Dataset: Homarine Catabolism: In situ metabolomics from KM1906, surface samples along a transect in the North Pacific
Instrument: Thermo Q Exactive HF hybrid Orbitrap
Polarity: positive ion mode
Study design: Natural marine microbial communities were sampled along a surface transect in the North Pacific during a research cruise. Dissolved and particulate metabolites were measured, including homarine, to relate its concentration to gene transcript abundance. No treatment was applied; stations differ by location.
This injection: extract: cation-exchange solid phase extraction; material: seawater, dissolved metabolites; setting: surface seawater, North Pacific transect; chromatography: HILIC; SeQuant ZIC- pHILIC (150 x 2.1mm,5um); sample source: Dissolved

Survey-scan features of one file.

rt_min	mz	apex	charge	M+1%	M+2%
3.47	125.082	2.2e4	-	-	-
3.47	168.946	2.1e4	-	-	-
3.49	117.066	1.5e4	-	-	-
3.50	141.091	1.9e4	-	-	-
3.50	164.034	1.7e4	-	-	-
3.50	230.065	1.5e4	-	-	-
3.52	128.082	1.8e4	-	-	-
3.55	399.891	1.8e4	-	-	-
3.55	213.093	1.5e4	-	-	-
3.55	126.055	1.5e4	-	-	-
3.57	278.903	2.0e4	-	-	-
3.57	142.004	1.7e4	-	-	-
3.57	141.038	1.6e4	-	-	-
3.57	216.123	1.4e4	-	-	-
3.58	150.113	3.7e4	-	-	-
3.58	227.292	1.8e4	-	-	-
3.58	234.918	1.8e4	-	-	-
3.60	339.088	2.1e4	-	-	-
3.60	401.887	2.0e4	-	-	-
3.60	228.123	1.5e4	-	-	-
3.61	84.058	2.9e4	-	-	-
3.66	150.055	2.9e4	-	-	-
3.67	112.062	7.9e4	-	-	-
3.67	106.066	1.9e4	-	-	-
3.67	65.027	1.6e4	-	-	-
3.69	123.117	1.7e4	-	-	-
3.71	68.050	2.4e4	-	-	-
3.71	145.097	2.3e4	-	-	-
3.71	126.066	2.0e4	-	-	-
3.72	198.149	1.9e4	-	-	-
3.72	71.050	1.6e4	-	-	-
3.72	346.175	1.6e4	-	-	-
3.72	288.253	1.5e4	-	-	-
3.74	98.061	6.3e4	-	-	-
3.74	354.099	3.9e4	-	-	-
3.74	127.050	3.6e4	-	-	-
3.74	246.134	2.4e4	-	-	-
3.74	249.185	1.7e4	-	-	-
3.74	117.139	1.6e4	-	-	-
3.75	138.033	2.5e4	-	-	-
